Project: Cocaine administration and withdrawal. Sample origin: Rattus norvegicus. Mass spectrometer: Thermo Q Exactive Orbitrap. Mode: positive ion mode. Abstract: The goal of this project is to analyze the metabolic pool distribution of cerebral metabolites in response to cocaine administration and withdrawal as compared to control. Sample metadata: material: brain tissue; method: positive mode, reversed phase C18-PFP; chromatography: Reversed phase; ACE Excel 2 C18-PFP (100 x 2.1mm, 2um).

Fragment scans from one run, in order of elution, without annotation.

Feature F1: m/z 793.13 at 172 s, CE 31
mass height
377.14 37.4
431.25 12.8
448.17 13.1
476.10 17.6
547.20 14.5
644.78 100.0
663.69 14.7
664.47 7.3
681.52 33.2
682.42 7.6
687.41 10.5
736.01 13.9
736.83 8.0
739.59 51.3
740.28 43.4
741.12 8.1
755.44 87.4
756.50 12.4
763.69 8.7
768.39 12.2
774.25 10.4
779.87 9.1

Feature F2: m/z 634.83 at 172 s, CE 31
mass height
214.22 14.4
377.18 37.5
431.21 11.8
448.18 14.5
459.23 12.6
460.25 10.2
476.17 30.2
483.89 100.0
511.49 41.5
547.29 24.7
552.43 10.8
553.10 11.7
566.99 24.2
576.47 11.5
592.47 22.9
595.46 32.0
596.32 12.7
610.24 11.4
619.59 10.8
622.76 12.6
623.45 47.2
624.24 14.7

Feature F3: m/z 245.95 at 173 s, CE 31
mass height
198.14 1.6
199.23 9.4
200.01 100.0
227.92 1.1
228.93 7.5

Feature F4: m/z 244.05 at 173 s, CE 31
mass height
198.00 100.0
199.02 7.3
226.88 10.1
228.04 1.0

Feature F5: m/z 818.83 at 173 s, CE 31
mass height
478.15 17.6
559.16 20.4
560.37 11.6
577.25 19.4
578.26 8.3
630.19 9.7
631.29 6.8
644.73 67.3
645.58 9.1
681.67 17.0
687.19 14.1
687.96 6.5
736.45 11.1
755.43 57.9
756.34 13.6
763.42 10.5
764.17 20.5
768.27 100.0
769.16 20.8
793.38 71.9
794.24 17.7
805.30 9.3

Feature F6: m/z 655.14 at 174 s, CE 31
mass height
201.18 2.5
278.02 3.0
377.23 2.4
478.07 5.0
483.80 11.7
511.48 5.0
552.58 2.4
559.12 6.7
560.24 3.0
566.64 3.7
577.19 6.8
592.92 2.4
595.51 6.3
605.71 2.8
611.63 2.9
614.81 6.1
623.15 3.0
627.65 5.9
630.24 4.9
631.28 2.7
639.32 2.5
644.80 100.0

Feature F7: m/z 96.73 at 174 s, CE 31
mass height
55.01 56.0
67.17 34.4
67.92 16.8
69.18 100.0
79.02 93.8
96.40 6.8
97.08 12.5

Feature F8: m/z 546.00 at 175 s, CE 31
mass height
173.20 10.0
201.09 16.3
377.24 12.3
442.39 10.1
446.59 10.4
453.87 13.3
460.34 17.7
476.66 33.5
478.24 18.7
483.82 100.0
484.44 17.7
495.07 10.2
499.04 18.2
502.37 17.9
511.52 61.0
515.92 76.4
518.24 13.9
522.05 38.0
525.12 18.1
525.72 17.8
532.68 45.8
536.31 62.0

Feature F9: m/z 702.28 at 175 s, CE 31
mass height
414.10 4.7
495.10 5.0
513.26 4.9
518.10 11.1
567.68 3.6
592.38 4.7
600.07 11.2
631.54 3.5
641.56 5.1
644.33 4.7
649.46 11.8
664.28 10.5
665.26 100.0
665.95 42.9
666.60 23.5
678.75 4.7
681.63 3.6
682.40 21.0
683.74 10.6
684.50 8.3
687.38 9.4
693.16 10.7

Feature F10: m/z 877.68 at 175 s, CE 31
mass height
517.88 34.9
518.52 24.4
649.73 25.1
665.41 36.9
666.20 22.3
693.41 86.8
694.37 20.4
699.12 23.0
716.87 29.3
717.51 28.6
726.28 100.0
727.12 33.1
782.91 23.2
791.95 98.6
824.81 40.8
831.04 65.2
832.71 37.5
833.49 19.9
840.74 29.2
852.95 18.9
863.21 33.5
864.26 19.2

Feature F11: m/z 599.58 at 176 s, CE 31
mass height
217.16 8.9
245.08 16.7
319.21 2.7
359.10 4.4
416.12 6.9
493.12 5.6
500.26 2.5
528.43 2.9
533.92 6.3
538.28 17.9
538.95 6.5
545.07 2.6
546.07 6.5
562.38 6.6
563.18 8.1
566.18 3.9
568.69 100.0
573.24 3.4
579.78 3.3
581.76 3.6
586.28 33.2
590.49 36.2

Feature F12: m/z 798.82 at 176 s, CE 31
mass height
546.16 19.7
550.05 32.6
563.18 23.3
674.27 37.8
675.18 19.3
691.29 32.1
711.46 31.4
717.33 74.2
718.20 15.2
739.11 26.8
747.19 17.0
748.92 15.1
753.08 48.3
754.29 39.3
755.19 27.3
760.53 49.2
763.82 18.4
775.09 22.8
781.48 19.9
783.46 18.2
786.77 67.3
787.40 100.0

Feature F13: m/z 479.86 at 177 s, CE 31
mass height
217.12 3.1
245.15 8.6
259.55 3.9
268.15 8.7
282.11 4.6
290.66 3.8
314.86 2.8
323.73 3.6
328.86 3.3
332.15 4.0
337.54 16.9
346.16 50.3
346.81 14.4
350.17 3.0
416.12 8.1
426.81 100.0
449.29 6.0
450.44 2.5
454.25 8.7
454.99 5.0
458.77 12.2
469.19 5.8

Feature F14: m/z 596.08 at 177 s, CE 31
mass height
217.16 11.2
244.94 23.4
416.15 7.3
488.54 10.9
518.18 4.7
526.10 5.3
528.19 5.2
530.33 4.6
534.93 45.8
546.27 5.2
557.28 3.9
557.97 10.1
562.89 14.9
563.93 100.0
564.67 29.8
567.14 6.7
569.10 7.7
576.26 7.2
582.08 6.1
582.81 39.8
586.12 4.7
586.96 50.5

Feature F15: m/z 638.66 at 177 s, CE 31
mass height
286.11 13.8
415.18 10.4
488.66 19.8
529.28 21.0
543.15 11.8
557.90 12.1
563.72 57.8
564.37 87.5
569.24 23.1
586.28 11.7
591.56 37.4
595.75 35.6
596.43 9.6
600.75 100.0
601.60 19.8
606.38 42.2
607.15 20.7
609.71 10.1
613.37 27.8
614.17 8.1
624.82 8.3
629.61 29.5

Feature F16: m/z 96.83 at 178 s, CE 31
mass height
55.08 61.6
67.07 4.2
69.03 87.4
79.04 100.0
97.06 2.0

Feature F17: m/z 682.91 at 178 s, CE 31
mass height
235.15 46.3
263.08 51.3
334.07 6.9
449.30 10.0
450.40 7.9
549.94 10.8
562.64 8.9
568.66 100.0
578.24 16.9
605.49 55.2
606.33 10.1
611.23 20.1
612.28 9.6
612.96 9.3
617.21 33.4
642.19 11.8
648.47 7.8
660.34 24.8
667.67 12.9
669.45 7.2
673.28 8.1
673.94 7.3

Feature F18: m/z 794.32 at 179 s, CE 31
mass height
416.18 16.7
528.20 14.0
543.15 21.9
563.13 19.7
656.41 13.8
673.26 17.6
674.36 36.6
691.18 25.3
706.72 37.3
712.70 86.4
713.55 19.4
732.18 23.5
743.79 15.4
748.29 42.1
749.00 15.2
749.79 35.1
755.71 34.5
767.70 20.6
776.56 16.5
777.25 16.3
781.93 68.4
782.74 100.0

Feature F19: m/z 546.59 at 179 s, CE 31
mass height
235.22 48.2
263.06 60.5
426.12 46.2
426.85 100.0
434.82 24.6
440.02 24.5
448.77 81.6
454.41 22.7
458.79 29.7
491.15 16.8
493.14 12.7
495.44 46.8
496.15 14.0
504.13 48.8
505.10 25.5
506.09 11.6
510.01 30.4
512.81 55.9
513.95 12.8
530.38 12.2
534.42 18.1
536.21 27.8

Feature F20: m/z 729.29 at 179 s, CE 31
mass height
377.17 61.2
378.21 15.6
431.13 23.5
448.10 31.6
459.14 13.5
476.22 49.0
530.38 12.2
547.26 29.6
553.47 14.7
559.26 100.0
560.01 28.6
596.06 26.0
596.71 22.4
650.98 27.1
670.10 83.2
671.08 15.4
675.75 93.4
691.87 12.2
704.28 17.4
708.00 94.2
708.79 28.7
715.77 28.1

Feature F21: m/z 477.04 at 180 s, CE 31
mass height
217.23 3.2
245.11 8.2
259.39 3.4
260.03 3.0
268.22 10.2
282.12 4.2
323.56 2.8
328.77 3.4
332.19 3.5
337.51 25.6
338.27 4.2
346.12 49.3
346.92 15.7
416.24 7.8
417.30 2.1
423.31 100.0
424.50 3.8
426.80 6.8
449.31 3.6
450.88 13.4
455.31 6.6
466.37 8.2

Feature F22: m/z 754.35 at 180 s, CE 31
mass height
377.22 10.4
461.25 8.2
478.13 26.5
542.30 10.4
559.16 91.0
560.15 33.1
577.19 28.6
578.30 9.4
596.10 22.9
630.34 12.5
631.36 8.2
650.98 16.6
670.08 39.9
700.03 23.2
704.23 100.0
705.16 13.9
707.89 49.2
708.57 25.7
738.89 12.5
739.87 13.9
740.90 13.6
744.86 9.9

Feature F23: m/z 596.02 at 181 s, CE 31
mass height
217.13 8.9
244.99 19.3
359.19 3.4
416.21 6.5
488.74 6.9
528.23 3.3
530.39 7.0
534.93 26.3
544.98 3.8
546.17 5.8
557.89 12.4
558.59 7.3
562.73 10.3
563.44 5.1
564.09 100.0
566.98 6.5
568.51 19.4
569.28 7.8
576.35 3.9
582.67 41.0
586.23 13.8
586.99 38.4

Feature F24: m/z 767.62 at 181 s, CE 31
mass height
511.96 12.4
520.93 28.6
556.49 13.1
561.72 13.4
570.52 29.8
597.00 11.4
606.01 13.1
644.78 44.6
663.36 11.7
664.18 13.3
669.51 13.3
670.16 12.1
674.29 36.9
681.63 25.2
687.35 21.5
701.45 13.2
727.87 14.0
736.19 20.1
737.01 15.2
752.25 30.0
755.45 83.9
756.48 100.0

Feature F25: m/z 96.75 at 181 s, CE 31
mass height
55.19 60.7
64.96 3.8
67.01 16.5
68.11 2.2
69.11 89.2
79.12 100.0
96.98 14.0

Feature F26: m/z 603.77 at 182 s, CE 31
mass height
201.09 8.9
419.79 14.3
478.20 12.2
488.63 11.9
502.96 9.5
531.34 30.9
532.42 14.5
550.57 9.4
559.11 92.6
559.76 100.0
563.50 11.6
575.26 7.5
577.25 30.2
583.42 13.1
587.46 9.0
588.08 29.2
588.74 10.5
589.51 11.9
590.29 46.3
592.13 18.4
592.90 16.6
596.01 22.0

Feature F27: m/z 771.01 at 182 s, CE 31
mass height
452.59 3.7
513.23 2.0
600.13 4.0
608.37 10.1
609.35 3.9
649.60 4.9
664.09 2.6
683.93 3.2
687.32 2.6
693.47 37.5
694.71 4.4
699.16 5.3
707.42 2.8
717.21 30.8
719.98 3.9
720.88 6.4
724.38 12.5
725.77 4.5
726.49 100.0
745.99 3.4
748.70 2.1
758.58 2.3

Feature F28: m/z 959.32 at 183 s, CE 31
mass height
605.28 31.1
645.34 24.3
664.08 42.1
763.49 34.2
793.40 25.1
830.67 34.0
853.77 26.0
877.50 27.7
887.09 26.3
888.35 32.6
889.24 37.3
892.88 36.4
897.99 24.4
898.65 41.2
915.75 23.0
919.75 79.9
920.48 100.0
931.75 40.8
933.75 22.8
942.57 48.3
944.29 30.7
945.31 28.4

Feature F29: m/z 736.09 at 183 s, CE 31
mass height
377.14 56.0
378.24 13.8
431.15 24.1
448.16 30.7
459.13 14.5
476.10 34.3
530.01 13.1
547.27 22.1
562.77 11.0
568.65 94.6
605.17 15.2
605.93 24.8
611.40 15.8
679.18 61.1
679.88 22.0
682.54 63.9
683.32 32.5
702.32 13.6
711.44 22.8
717.48 100.0
722.96 32.0
724.26 13.4

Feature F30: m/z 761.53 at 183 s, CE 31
mass height
315.16 6.9
377.22 6.3
478.19 14.6
559.11 21.5
560.19 14.7
568.46 29.7
569.14 17.6
577.27 15.8
605.62 14.1
606.68 6.7
611.33 11.9
648.37 7.1
660.30 8.6
679.03 11.4
679.70 19.3
706.82 11.6
711.29 100.0
717.40 38.8
739.40 9.0
747.66 9.7
748.53 11.2
749.49 8.8

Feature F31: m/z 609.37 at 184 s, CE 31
mass height
201.13 7.7
426.81 6.5
458.72 5.0
478.17 12.4
495.39 7.8
532.33 9.5
538.37 20.3
559.19 13.5
560.21 11.5
566.08 16.9
568.77 100.0
570.32 9.7
571.07 5.5
577.19 23.2
578.26 6.2
583.11 5.6
591.50 5.0
595.20 20.2
597.28 8.4
598.48 5.1
599.35 31.3
600.02 7.5

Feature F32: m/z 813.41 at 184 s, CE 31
mass height
537.41 7.0
600.13 5.9
649.30 4.8
650.13 3.8
664.34 4.6
684.09 5.1
693.42 58.6
699.05 7.4
717.29 35.9
720.25 7.5
720.98 6.1
726.44 100.0
758.71 4.5
762.85 3.7
765.94 6.1
766.77 21.8
778.41 21.8
779.53 7.0
786.61 5.3
791.20 47.6
792.25 9.5
798.25 9.9

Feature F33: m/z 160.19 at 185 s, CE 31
mass height
114.12 100.0

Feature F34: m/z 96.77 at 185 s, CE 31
mass height
55.12 30.0
67.25 1.8
68.42 11.8
69.12 59.2
79.09 100.0
81.14 1.1
97.10 3.1

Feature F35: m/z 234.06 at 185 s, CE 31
mass height
217.09 100.0

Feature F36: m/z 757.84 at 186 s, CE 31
mass height
460.10 13.0
478.15 25.0
559.13 30.8
560.28 12.8
563.93 66.2
577.29 15.9
578.38 7.9
600.75 12.4
606.63 9.6
613.14 8.6
630.34 9.7
648.36 9.8
655.66 10.5
674.72 32.7
703.10 14.1
707.27 29.2
707.95 100.0
712.78 39.2
713.76 10.8
742.50 9.2
743.86 16.7
744.82 16.4

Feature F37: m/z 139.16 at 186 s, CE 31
mass height
69.16 2.0
81.06 5.1
83.09 9.4
84.32 1.4
93.14 3.4
95.17 3.5
95.93 1.3
97.15 3.1
101.36 1.5
107.09 6.0
110.10 10.4
111.14 63.1
112.13 6.9
121.07 100.0
122.18 5.4
123.14 1.2
125.09 1.2
139.14 64.0

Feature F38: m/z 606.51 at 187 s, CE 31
mass height
201.10 5.9
377.30 4.3
423.21 8.8
430.24 5.7
478.20 5.8
492.18 5.1
506.35 7.7
532.52 8.6
534.88 15.6
557.88 5.0
558.65 5.2
559.34 8.7
560.33 7.3
562.82 13.5
564.03 100.0
567.27 7.5
577.22 20.9
578.26 5.7
587.17 9.0
591.74 27.1
594.86 37.3
595.72 22.1

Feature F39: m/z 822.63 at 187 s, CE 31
mass height
316.15 66.1
484.28 54.4
669.50 100.0
670.45 42.7
701.79 52.4
707.36 47.1
743.68 55.2
744.51 35.3
749.77 48.7
761.02 42.7
765.73 88.4
766.47 39.9
768.24 65.1
776.69 36.5
780.63 54.7
781.67 66.5
785.83 71.2
787.61 84.8
793.90 61.4
794.56 61.9
798.39 79.2
799.50 43.0

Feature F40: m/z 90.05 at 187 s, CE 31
mass height
56.91 8.2
58.01 2.2
61.38 37.3
62.06 39.7
72.06 100.0
73.13 3.2

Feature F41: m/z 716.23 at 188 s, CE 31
mass height
511.95 18.9
520.74 45.1
521.45 23.9
556.56 28.6
559.28 31.9
561.66 30.6
570.49 100.0
571.62 15.0
596.67 19.8
597.55 23.1
602.14 28.2
605.75 53.5
610.11 32.2
634.95 31.7
651.04 47.4
663.60 36.4
669.77 71.4
670.37 67.5
696.48 15.0
702.25 53.0
703.32 18.2
704.21 19.4

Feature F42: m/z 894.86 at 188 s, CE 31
mass height
521.01 9.3
596.32 5.7
664.35 5.1
670.15 5.2
707.98 8.0
745.40 9.5
763.48 8.8
789.97 4.7
807.30 10.3
813.49 13.8
829.28 17.2
838.28 100.0
839.16 25.5
840.34 4.8
845.60 5.7
846.51 4.9
860.18 6.8
861.33 4.8
877.66 13.8
878.83 10.9
881.66 13.4
884.41 5.7

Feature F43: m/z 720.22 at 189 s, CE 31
mass height
278.08 9.9
377.22 9.4
478.14 22.9
479.20 10.6
513.61 62.5
542.15 9.4
550.46 15.3
559.26 33.9
560.27 11.1
577.21 19.7
578.28 9.6
624.13 20.2
630.28 15.3
648.30 13.2
662.31 18.9
663.04 12.8
665.54 21.3
669.97 100.0
670.85 13.3
699.43 14.2
705.19 32.3
706.07 17.8

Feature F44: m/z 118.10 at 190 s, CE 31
mass height
72.06 100.0

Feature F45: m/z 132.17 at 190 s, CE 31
mass height
86.23 100.0

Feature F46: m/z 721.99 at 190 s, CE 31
mass height
512.04 15.2
521.01 53.0
556.47 19.8
561.59 30.7
568.67 29.9
570.24 57.2
570.92 28.0
597.16 22.2
605.62 25.2
606.42 31.9
611.26 14.6
613.12 23.5
617.21 39.6
641.86 19.4
660.27 32.4
660.98 16.2
663.43 37.6
679.34 100.0
680.27 11.1
705.61 14.0
706.55 12.3
711.48 49.5

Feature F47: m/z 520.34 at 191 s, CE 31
mass height
265.03 1.0
353.15 1.0
397.20 1.3
415.31 1.2
459.30 1.1
503.20 100.0

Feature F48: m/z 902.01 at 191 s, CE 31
mass height
568.78 6.5
605.53 15.5
663.50 6.9
717.30 8.9
718.38 7.5
754.59 8.7
760.35 8.8
763.41 13.5
792.86 6.4
798.88 11.0
813.68 8.3
816.56 9.3
822.52 11.9
843.22 27.5
852.00 74.3
852.76 100.0
863.15 8.6
867.50 7.7
874.61 6.5
877.54 14.5
878.61 16.3
886.67 14.3

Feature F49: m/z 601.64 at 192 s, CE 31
mass height
382.08 4.9
426.85 8.3
439.30 4.1
454.16 4.0
495.50 6.6
509.73 5.7
512.44 3.9
521.01 13.9
533.36 5.8
538.42 7.7
542.90 12.2
561.61 14.2
562.47 5.8
565.07 4.5
565.87 19.0
568.64 100.0
569.67 10.6
570.27 17.5
570.95 22.4
576.89 18.1
586.00 8.1
590.03 3.9

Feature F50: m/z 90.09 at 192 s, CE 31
mass height
57.22 5.4
58.21 4.8
59.20 3.6
61.23 24.3
61.95 65.9
72.07 100.0
73.14 2.6
90.07 4.5

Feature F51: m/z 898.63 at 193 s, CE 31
mass height
521.05 11.0
563.51 7.8
600.93 7.9
663.42 7.6
712.73 9.5
732.23 8.7
750.02 10.2
763.45 13.8
785.27 8.9
794.00 8.6
811.81 12.6
817.57 10.1
836.18 17.9
845.04 86.5
845.86 100.0
850.50 7.6
859.44 11.4
863.90 10.3
877.52 15.5
878.25 11.2
878.85 9.3
884.99 14.6

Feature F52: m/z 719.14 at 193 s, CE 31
mass height
520.79 55.3
521.42 32.1
556.53 31.4
561.70 40.8
563.73 20.2
564.35 17.0
570.26 66.1
570.96 44.9
597.34 17.8
600.81 28.0
606.10 42.6
607.02 25.3
609.12 25.2
613.65 42.4
638.57 26.1
655.30 25.5
656.02 30.6
663.42 42.8
674.56 100.0
675.23 49.5
706.75 44.1
707.46 39.4

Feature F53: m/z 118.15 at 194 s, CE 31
mass height
72.07 100.0
100.08 1.1

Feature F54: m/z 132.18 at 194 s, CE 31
mass height
86.24 100.0

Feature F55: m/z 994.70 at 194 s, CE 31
mass height
385.13 4.1
763.55 1.5
798.17 1.3
822.59 5.9
846.03 3.1
857.42 1.1
860.65 9.0
861.42 1.7
865.80 2.2
866.59 100.0
883.81 6.2
884.53 1.0
890.10 7.6
917.34 1.3
922.09 4.3
927.69 24.2
928.32 14.0
944.25 2.7
949.37 1.5
950.45 11.0
951.39 1.9
968.48 1.8

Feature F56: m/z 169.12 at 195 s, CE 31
mass height
107.21 1.3
109.07 1.0
123.20 2.6
136.99 4.0
141.11 4.9
150.14 74.0
151.11 100.0
152.05 1.3

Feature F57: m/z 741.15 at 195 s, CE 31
mass height
435.25 15.0
515.29 28.7
548.24 20.7
619.07 25.8
623.83 21.8
624.61 13.8
632.79 29.2
633.54 18.9
659.57 12.1
660.63 25.2
668.68 72.9
669.49 12.1
673.35 50.9
674.07 42.6
677.32 49.0
678.34 12.0
682.59 100.0
683.51 11.4
687.33 19.5
718.14 9.7
723.14 11.4
731.83 9.3

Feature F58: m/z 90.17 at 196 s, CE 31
mass height
57.15 1.2
58.20 3.2
59.29 2.8
60.16 5.1
61.31 27.3
62.09 50.0
72.12 100.0
72.93 2.1
90.49 1.6

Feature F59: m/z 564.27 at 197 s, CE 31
mass height
177.20 1.1
221.04 1.2
265.13 1.7
309.14 1.7
353.16 1.6
397.03 1.0
441.18 1.1
459.29 1.7
503.31 1.9
529.07 1.2
547.27 100.0

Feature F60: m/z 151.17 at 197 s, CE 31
mass height
107.08 6.2
109.14 1.3
123.06 100.0
124.11 28.8
132.12 1.6
133.07 2.4

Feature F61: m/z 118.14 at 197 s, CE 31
mass height
72.10 100.0

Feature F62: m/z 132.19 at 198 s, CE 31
mass height
86.12 100.0

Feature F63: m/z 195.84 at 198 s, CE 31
mass height
89.13 1.5
133.07 1.7
149.13 1.5
151.04 2.3
154.13 1.6
163.93 100.0
167.09 2.3
168.15 1.2
177.06 4.4
178.04 5.3
179.10 1.6
181.79 1.4
